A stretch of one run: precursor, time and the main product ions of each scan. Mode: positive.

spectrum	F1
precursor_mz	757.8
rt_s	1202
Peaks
266.5,14
280.8,18
282.6,10
296.6,13
298.4,100
312.2,9
358.5,33
414.7,9
428.6,32
502.7,51

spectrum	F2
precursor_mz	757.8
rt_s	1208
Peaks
280.8,28
282.3,16
298.5,100
312.4,8
354.8,8
358.3,20
428.7,36
502.7,48
677.6,8
757.8,9

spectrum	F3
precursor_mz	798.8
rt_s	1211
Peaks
408.4,40
410.8,38
560.5,54
602.9,34
647.3,59
662.9,42
677.8,100
712.1,31
756.6,60
799.1,86

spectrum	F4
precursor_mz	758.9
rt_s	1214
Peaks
266.7,13
280.8,24
298.5,100
299.5,7
312.5,15
354.8,8
358.4,14
428.8,45
502.6,62
503.8,10

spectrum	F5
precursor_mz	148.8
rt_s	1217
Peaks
116.5,100
134.4,28
148.7,24

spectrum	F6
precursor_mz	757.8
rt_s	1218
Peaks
265.0,15
280.8,36
296.8,18
298.4,100
330.2,22
344.6,22
354.8,16
358.4,56
428.7,26
502.7,43

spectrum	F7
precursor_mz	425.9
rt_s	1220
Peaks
270.4,29
326.4,79
393.4,22
398.2,20
426.1,100

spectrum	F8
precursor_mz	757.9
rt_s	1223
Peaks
266.8,23
280.8,19
298.5,100
312.4,12
340.7,13
344.4,13
358.4,28
428.7,37
502.7,55
758.2,11

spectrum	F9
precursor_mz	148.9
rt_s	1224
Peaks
116.5,100
129.9,5
134.4,23
148.9,43

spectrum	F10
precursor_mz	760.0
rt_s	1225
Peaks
280.8,31
298.5,100
299.5,60
300.5,18
358.5,20
428.8,30
429.9,37
502.7,34
503.7,75
504.6,15

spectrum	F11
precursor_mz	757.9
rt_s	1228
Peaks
280.8,26
297.0,18
298.3,100
312.5,43
354.7,36
358.4,32
372.5,22
414.6,23
428.8,29
502.7,45

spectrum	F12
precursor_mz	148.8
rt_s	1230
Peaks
102.5,5
116.5,100
129.7,8
130.8,6
134.4,26
148.7,41

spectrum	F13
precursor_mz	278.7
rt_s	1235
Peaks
148.8,58
165.1,12
166.6,90
182.4,15
204.5,100
250.2,23
258.5,54
263.1,12
268.1,13
271.6,20

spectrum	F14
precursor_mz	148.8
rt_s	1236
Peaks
115.9,7
116.6,100
134.3,36
148.8,34

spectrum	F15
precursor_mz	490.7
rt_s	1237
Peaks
266.6,25
280.5,9
350.3,9
378.6,100
408.5,8
409.7,16
410.5,18
438.4,8
482.0,8
491.0,10

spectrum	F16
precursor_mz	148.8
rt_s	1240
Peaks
80.8,5
116.5,100
130.8,6
134.4,35
148.8,32

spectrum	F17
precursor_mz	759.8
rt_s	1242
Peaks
280.8,13
282.2,20
298.5,76
299.5,40
312.5,12
358.8,14
428.8,21
429.8,32
502.7,42
503.7,100

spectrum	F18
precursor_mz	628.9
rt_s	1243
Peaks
350.2,18
368.6,38
378.2,11
396.6,14
414.9,59
572.9,12
593.1,23
597.0,37
611.0,20
628.9,100

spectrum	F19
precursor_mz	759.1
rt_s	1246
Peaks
280.9,28
298.4,100
299.5,13
312.5,20
358.3,16
414.7,9
428.7,37
429.8,7
502.6,80
503.7,14

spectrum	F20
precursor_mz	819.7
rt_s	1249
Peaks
426.1,61
429.1,56
518.8,74
621.8,37
624.2,89
637.6,53
716.4,44
746.4,54
778.8,100
796.6,95

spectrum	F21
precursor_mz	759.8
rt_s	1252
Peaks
280.9,22
281.9,19
298.5,100
299.5,56
312.6,19
358.4,20
428.8,26
429.7,43
502.8,47
503.7,86

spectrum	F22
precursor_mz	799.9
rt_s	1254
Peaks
413.3,13
587.9,22
602.4,27
604.3,92
715.2,37
742.8,25
765.6,15
782.0,35
791.3,23
800.2,100

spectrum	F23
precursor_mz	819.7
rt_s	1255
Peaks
375.8,17
402.7,15
459.2,16
496.9,25
604.2,31
644.1,18
733.0,19
772.9,46
800.9,23
819.5,100

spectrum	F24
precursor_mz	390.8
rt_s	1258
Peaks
112.5,6
148.9,100
162.9,6
166.6,52
180.7,6
259.7,6
260.5,17
278.6,73

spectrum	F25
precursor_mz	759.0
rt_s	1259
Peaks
280.8,30
297.9,20
298.6,65
299.4,12
312.4,20
354.8,11
358.5,15
428.7,68
502.1,13
502.8,100

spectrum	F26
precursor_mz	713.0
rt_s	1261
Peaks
463.8,8
485.1,22
496.1,11
501.1,11
601.0,25
617.5,17
652.9,15
685.0,11
694.5,9
713.2,100

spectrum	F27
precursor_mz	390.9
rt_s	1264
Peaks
148.8,100
163.0,4
166.6,60
259.7,6
260.4,14
278.6,91

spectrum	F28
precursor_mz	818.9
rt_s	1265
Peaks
304.0,100
407.4,20
428.1,26
669.8,43
672.1,51
687.6,24
738.8,52
761.0,29
801.5,32
818.9,92

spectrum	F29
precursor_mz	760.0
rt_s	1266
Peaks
280.9,20
297.9,19
298.5,71
299.5,41
312.6,23
358.4,24
428.7,39
429.8,24
502.7,45
503.7,100

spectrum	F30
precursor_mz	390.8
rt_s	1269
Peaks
112.6,4
148.9,100
166.7,55
260.3,19
278.6,74

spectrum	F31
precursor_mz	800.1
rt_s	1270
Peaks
392.5,55
413.0,57
604.2,100
606.1,19
667.9,34
694.7,17
720.4,80
722.8,34
770.6,21
800.2,55

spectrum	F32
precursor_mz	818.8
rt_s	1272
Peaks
447.9,40
634.8,24
664.7,40
705.9,42
714.0,89
730.9,47
754.3,40
767.2,25
774.9,22
818.8,100

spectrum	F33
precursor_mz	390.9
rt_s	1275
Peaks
148.9,100
166.6,51
180.5,4
260.3,22
278.6,77

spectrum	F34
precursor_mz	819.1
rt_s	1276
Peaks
266.9,52
442.8,72
622.9,100
624.3,84
757.8,77
761.9,31
781.2,54
788.8,29
802.6,34
819.3,98

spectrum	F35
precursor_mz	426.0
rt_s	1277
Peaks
295.1,22
313.4,65
320.2,8
343.5,63
397.0,24
406.7,82
426.3,100

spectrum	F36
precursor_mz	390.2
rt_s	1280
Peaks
225.8,2
278.5,4
279.8,2
295.6,4
324.9,2
333.0,2
373.0,7
380.0,5
383.3,12
390.3,100

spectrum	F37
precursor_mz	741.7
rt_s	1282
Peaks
400.0,20
548.8,13
558.9,21
562.2,14
645.9,26
660.3,15
668.4,29
684.7,24
713.2,21
741.4,100

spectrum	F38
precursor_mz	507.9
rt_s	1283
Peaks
255.2,55
314.7,52
351.0,65
381.9,100
395.3,46
410.4,95
444.4,53
499.5,59
500.5,44
508.2,80

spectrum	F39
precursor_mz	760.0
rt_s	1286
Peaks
280.9,21
298.5,100
299.5,53
312.5,25
358.4,22
359.3,16
428.8,30
429.8,52
502.8,47
503.7,69

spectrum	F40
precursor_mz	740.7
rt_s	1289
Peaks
368.8,25
597.7,35
628.9,25
642.8,29
660.1,100
671.7,22
703.9,27
712.9,36
722.7,25
740.3,71

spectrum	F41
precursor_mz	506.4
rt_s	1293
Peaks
296.4,61
297.9,56
299.6,48
376.4,76
447.6,68
463.1,47
487.7,100
491.6,48
504.5,85
506.6,68

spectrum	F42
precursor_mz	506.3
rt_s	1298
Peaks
299.2,32
333.5,45
350.8,48
362.2,25
378.8,27
429.6,27
447.7,32
482.3,28
488.7,44
506.4,100

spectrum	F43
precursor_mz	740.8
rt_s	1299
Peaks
523.3,34
533.4,39
555.8,53
628.8,100
634.8,57
645.6,62
659.5,51
660.5,40
682.4,24
697.6,20

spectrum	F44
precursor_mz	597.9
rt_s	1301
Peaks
305.5,15
306.4,13
354.6,19
362.2,11
410.6,23
417.5,39
418.2,15
485.0,21
541.0,100
578.9,15

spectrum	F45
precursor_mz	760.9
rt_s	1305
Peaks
280.8,30
298.5,93
299.6,39
300.5,43
428.7,26
429.8,24
430.8,43
502.7,30
503.7,32
504.7,100

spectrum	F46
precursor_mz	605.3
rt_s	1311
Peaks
313.6,8
369.7,6
410.1,4
425.5,16
493.0,28
549.2,100
595.1,16
605.1,29

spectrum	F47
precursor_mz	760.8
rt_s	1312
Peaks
298.4,100
299.5,27
300.5,38
358.6,20
428.7,27
429.8,31
430.7,43
502.7,40
503.7,37
504.7,86

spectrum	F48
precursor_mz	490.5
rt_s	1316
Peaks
230.7,7
266.5,56
364.7,11
377.8,30
378.7,100
396.0,6
406.7,9
409.1,8
410.1,36
423.3,9

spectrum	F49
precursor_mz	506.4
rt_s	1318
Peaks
211.2,49
240.4,49
311.0,50
376.2,97
423.7,64
447.1,53
459.5,81
479.5,100
492.6,47
497.3,75

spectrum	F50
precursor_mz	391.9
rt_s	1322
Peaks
148.9,76
162.7,4
166.7,40
258.3,5
259.7,6
260.4,27
278.6,100

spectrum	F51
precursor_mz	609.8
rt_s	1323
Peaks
238.5,6
284.6,14
298.5,13
354.7,100
370.7,6
372.4,5
386.4,20

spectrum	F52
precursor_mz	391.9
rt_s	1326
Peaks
112.5,6
148.8,91
149.8,6
166.7,41
180.7,5
259.0,4
260.3,36
278.6,100

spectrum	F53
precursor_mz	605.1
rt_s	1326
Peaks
313.6,5
369.4,8
409.8,5
425.4,34
437.1,8
492.9,54
549.0,100
594.9,33
605.1,12

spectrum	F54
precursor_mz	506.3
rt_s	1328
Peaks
168.1,35
362.3,27
394.3,62
409.8,41
410.8,39
425.1,24
469.9,28
487.9,28
496.7,26
506.0,100

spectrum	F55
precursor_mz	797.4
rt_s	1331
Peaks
412.9,23
421.9,100
467.1,87
543.7,43
564.4,27
675.5,13
728.2,65
731.7,82
759.5,77
797.1,81

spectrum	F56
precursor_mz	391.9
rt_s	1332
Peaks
112.3,4
148.9,83
162.8,5
166.6,43
180.5,5
259.2,7
260.3,37
278.6,100

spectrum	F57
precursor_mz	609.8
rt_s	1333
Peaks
284.6,19
298.1,5
298.7,10
354.7,100
370.5,6
386.4,22
414.7,5

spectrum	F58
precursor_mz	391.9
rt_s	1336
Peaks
112.6,4
148.9,100
166.6,47
259.8,10
260.5,33
277.9,6
278.7,90

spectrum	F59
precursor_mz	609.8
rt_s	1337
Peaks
238.4,5
284.6,19
298.6,15
354.7,100
370.5,5
386.4,15
576.7,5

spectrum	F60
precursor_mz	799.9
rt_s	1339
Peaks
413.1,19
439.3,25
440.4,14
479.9,9
577.9,17
604.3,64
673.9,45
800.2,100

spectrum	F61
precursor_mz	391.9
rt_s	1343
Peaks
112.4,4
148.9,90
166.6,36
258.7,4
259.7,7
260.4,28
278.6,100

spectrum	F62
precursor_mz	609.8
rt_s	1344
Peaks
284.7,13
298.5,15
354.8,100
370.7,5
386.4,20
576.7,5

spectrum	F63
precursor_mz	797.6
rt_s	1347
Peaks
297.7,46
383.1,33
680.1,45
683.0,28
701.4,34
767.4,31
779.1,34
787.4,86
788.2,48
798.0,100

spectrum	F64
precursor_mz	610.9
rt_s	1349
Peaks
238.6,5
284.6,8
298.5,9
354.8,100
355.8,24
370.6,8
386.5,22
387.4,7
576.6,6
592.6,6

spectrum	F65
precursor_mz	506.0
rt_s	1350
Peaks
282.2,38
298.1,41
299.5,56
308.5,84
376.7,44
399.7,91
425.6,76
449.4,100
462.8,38
474.3,66

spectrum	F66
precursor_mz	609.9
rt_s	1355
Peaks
284.7,15
298.6,14
354.8,100
370.7,7
386.3,29

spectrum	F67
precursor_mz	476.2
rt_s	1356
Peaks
334.5,24
352.4,41
353.3,52
363.6,41
366.7,26
379.9,32
381.4,84
394.5,27
395.5,45
475.9,100

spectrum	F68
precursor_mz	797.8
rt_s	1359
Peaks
344.2,54
439.5,49
442.8,31
455.8,48
561.9,51
575.5,51
654.4,35
686.0,44
745.4,100
779.8,41

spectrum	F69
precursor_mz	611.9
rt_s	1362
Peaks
285.7,11
298.5,10
354.8,78
355.8,100
356.8,73
374.5,11
386.4,20
387.5,21
388.4,9
612.0,10

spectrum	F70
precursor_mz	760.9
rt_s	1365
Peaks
298.6,67
299.6,28
300.4,35
358.3,21
428.7,24
429.8,19
430.7,40
502.5,31
503.7,35
504.7,100

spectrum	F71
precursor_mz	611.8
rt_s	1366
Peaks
298.3,15
299.5,9
354.8,99
355.8,100
356.8,32
373.7,13
385.9,14
386.7,20
387.4,16
593.6,21

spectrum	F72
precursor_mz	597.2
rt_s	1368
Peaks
249.4,38
305.6,100
361.4,73
410.5,90
415.8,26
417.3,39
425.7,24
439.3,27
466.4,30
541.0,97

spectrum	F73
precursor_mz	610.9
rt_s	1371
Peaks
285.6,8
298.4,8
299.6,8
354.7,100
355.7,66
370.6,8
385.9,10
386.6,24
592.8,8
610.6,8

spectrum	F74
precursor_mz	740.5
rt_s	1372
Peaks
392.7,66
460.6,38
533.6,96
590.2,67
605.8,39
625.9,40
659.4,42
694.2,100
704.1,34
715.0,39

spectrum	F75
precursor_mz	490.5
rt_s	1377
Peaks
266.6,100
360.7,9
377.8,34
378.8,85
394.9,10
396.0,10
410.0,29
419.2,9
426.2,9
472.4,19

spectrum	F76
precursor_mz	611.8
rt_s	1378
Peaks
285.6,9
354.8,62
355.8,100
356.7,13
370.7,9
371.8,13
386.1,18
387.5,15
577.7,12
593.7,10

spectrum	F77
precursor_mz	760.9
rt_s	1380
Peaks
298.6,63
299.5,26
300.5,41
360.4,22
428.8,30
429.8,29
430.8,49
502.8,32
503.8,39
504.7,100

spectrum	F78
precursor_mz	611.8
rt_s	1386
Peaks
298.5,15
354.7,65
355.8,100
356.8,19
370.8,11
386.1,9
387.4,24
577.8,8
589.1,9
593.6,9

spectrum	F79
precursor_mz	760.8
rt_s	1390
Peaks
298.4,92
299.5,37
300.6,35
358.4,17
428.8,24
429.7,26
430.7,36
502.7,28
503.8,23
504.7,100

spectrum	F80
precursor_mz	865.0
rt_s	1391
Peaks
334.3,29
352.2,19
380.3,19
474.9,85
488.0,14
489.2,13
491.9,62
505.4,39
506.4,100
865.0,95

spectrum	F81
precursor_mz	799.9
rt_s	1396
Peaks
453.0,50
574.9,14
635.3,25
667.1,16
701.6,39
746.0,23
771.5,23
779.9,12
786.5,17
799.8,100

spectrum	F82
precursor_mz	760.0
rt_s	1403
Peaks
298.0,24
298.6,86
299.5,41
300.4,22
312.6,22
359.5,25
428.8,44
429.7,45
502.7,53
503.7,100

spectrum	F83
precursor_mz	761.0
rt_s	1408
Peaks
280.8,28
298.5,100
299.5,51
300.5,57
359.5,25
428.7,28
430.8,36
502.8,24
503.8,39
504.7,85

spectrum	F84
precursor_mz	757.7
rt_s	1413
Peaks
264.9,12
282.7,15
298.3,100
312.4,12
358.3,19
414.7,12
428.8,40
502.6,54
562.5,11
739.0,10

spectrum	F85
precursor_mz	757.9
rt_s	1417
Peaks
280.9,15
296.8,23
297.8,21
298.5,100
312.3,21
358.5,23
414.7,16
428.6,62
502.7,55
700.8,14

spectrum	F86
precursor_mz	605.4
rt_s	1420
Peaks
409.9,6
418.2,9
425.3,15
426.1,9
440.8,6
493.1,51
549.1,100
549.8,6
595.0,22
605.1,38

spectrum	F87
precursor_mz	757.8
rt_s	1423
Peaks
266.9,18
281.0,24
298.4,95
312.5,25
358.3,51
414.7,23
428.6,62
446.1,9
502.7,100
738.0,11

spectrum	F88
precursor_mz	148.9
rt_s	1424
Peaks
115.8,9
116.5,100
134.5,39
148.8,54

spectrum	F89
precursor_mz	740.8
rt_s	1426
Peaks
309.4,18
368.9,14
570.3,27
628.8,19
659.3,12
660.5,20
681.9,19
709.3,71
711.9,13
741.0,100

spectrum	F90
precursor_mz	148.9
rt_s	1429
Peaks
116.5,100
134.4,22
148.9,28

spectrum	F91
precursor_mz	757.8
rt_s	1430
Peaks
280.8,41
298.4,100
342.2,14
358.0,14
414.5,12
428.8,37
502.7,89
518.8,11
627.1,13
757.6,22

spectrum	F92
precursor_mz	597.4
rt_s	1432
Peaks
249.5,33
305.6,63
354.6,25
361.6,70
386.4,24
417.9,100
485.1,60
540.9,99
541.6,23
578.7,48

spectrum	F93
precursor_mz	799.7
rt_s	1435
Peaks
357.8,54
425.7,39
570.9,54
641.3,56
642.1,37
703.7,36
720.0,44
757.8,48
768.4,52
799.7,100

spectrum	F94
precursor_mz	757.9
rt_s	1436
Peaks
280.9,45
282.3,13
298.3,57
312.5,22
358.3,13
372.3,17
428.8,51
446.4,20
502.7,100
758.2,43

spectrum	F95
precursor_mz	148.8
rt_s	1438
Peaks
116.5,100
133.4,7
134.5,35
148.7,54

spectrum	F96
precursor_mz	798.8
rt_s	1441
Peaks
537.8,29
605.6,13
616.7,100
651.0,75
676.1,52
740.8,41
763.1,26
768.7,38
775.3,50
781.1,45

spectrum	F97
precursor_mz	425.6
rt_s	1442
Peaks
252.9,35
294.8,27
305.5,37
309.9,39
321.3,41
333.9,25
368.7,100
409.4,36
413.5,23
416.3,24

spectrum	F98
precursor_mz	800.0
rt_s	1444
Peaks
413.0,12
430.0,14
467.6,16
620.1,15
659.1,20
667.7,11
725.0,8
734.9,7
750.3,10
800.1,100

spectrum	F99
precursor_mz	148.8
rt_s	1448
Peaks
115.1,4
116.5,100
134.4,13
148.7,32

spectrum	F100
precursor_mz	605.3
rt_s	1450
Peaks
369.5,7
425.6,24
436.9,5
493.0,41
549.1,100
594.9,17
605.1,23

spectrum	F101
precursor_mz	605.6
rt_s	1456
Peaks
369.6,7
425.8,15
493.1,46
549.2,100
594.9,11
605.8,5

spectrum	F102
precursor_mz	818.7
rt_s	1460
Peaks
352.0,63
576.6,61
622.4,44
623.7,100
637.4,58
683.5,62
723.1,41
762.1,53
772.9,18
809.4,80

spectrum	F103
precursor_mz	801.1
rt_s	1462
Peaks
360.1,33
684.6,14
774.4,100
783.0,21

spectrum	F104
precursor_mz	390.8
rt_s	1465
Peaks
148.9,100
162.9,5
165.9,4
166.7,49
180.6,5
259.1,5
260.4,21
278.7,78

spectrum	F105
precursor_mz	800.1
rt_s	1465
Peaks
429.2,18
556.0,44
744.0,33
783.2,41
791.1,30
800.3,100

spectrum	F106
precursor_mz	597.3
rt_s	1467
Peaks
305.6,29
354.7,25
361.7,50
417.7,57
484.9,26
485.5,15
498.5,27
541.3,100
578.9,34
580.0,22

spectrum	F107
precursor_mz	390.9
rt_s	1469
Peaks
148.9,100
162.9,4
166.6,67
259.7,4
260.4,20
278.6,75

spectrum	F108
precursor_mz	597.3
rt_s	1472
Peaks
298.6,17
305.6,34
354.5,28
361.6,46
410.3,12
417.6,69
466.6,15
484.9,35
541.3,100
578.9,30

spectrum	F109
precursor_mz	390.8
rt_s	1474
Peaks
148.9,100
162.9,5
166.6,59
180.6,5
260.2,19
278.6,72

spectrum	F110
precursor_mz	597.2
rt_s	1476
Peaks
249.7,23
305.6,38
354.4,43
361.7,63
417.5,42
466.7,28
484.9,48
498.5,46
541.2,100
579.0,37

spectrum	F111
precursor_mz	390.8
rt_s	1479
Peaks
112.5,4
148.8,100
166.0,4
166.7,41
180.6,5
259.9,7
260.6,11
278.6,71

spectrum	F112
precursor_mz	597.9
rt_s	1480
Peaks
305.8,38
354.4,19
361.8,64
410.1,18
417.8,82
485.2,33
498.4,18
541.1,100
541.7,75
578.9,19

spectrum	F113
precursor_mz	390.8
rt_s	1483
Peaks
112.6,4
148.9,100
166.6,49
180.7,5
260.5,17
278.0,6
278.6,62

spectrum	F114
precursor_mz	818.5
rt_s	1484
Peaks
427.9,50
623.3,100
636.9,16
688.3,34
723.9,35
755.3,6
790.6,7
801.1,9
818.2,73

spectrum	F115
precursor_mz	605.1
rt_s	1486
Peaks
369.5,7
425.6,25
441.1,5
493.0,52
549.1,100
594.9,25
605.2,7

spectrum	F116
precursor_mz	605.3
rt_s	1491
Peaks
369.6,5
425.7,25
493.1,48
549.2,100
594.9,20
595.9,5
605.1,14

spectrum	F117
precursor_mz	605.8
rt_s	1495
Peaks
425.7,15
493.2,26
549.3,100
595.0,8

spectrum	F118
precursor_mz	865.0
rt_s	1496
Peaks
334.4,14
366.3,11
380.2,13
394.4,9
474.9,74
491.0,15
492.1,58
504.5,18
506.1,100
865.1,54

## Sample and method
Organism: Pseudomonas aeruginosa
Mass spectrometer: LCQ Advantage
Strain: PA14
Treatment: taurolithocholic acid (TLCA)
Title: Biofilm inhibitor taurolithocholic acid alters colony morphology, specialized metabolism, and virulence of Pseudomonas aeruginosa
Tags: Bile acids, biofilms, taurolithocholic acid
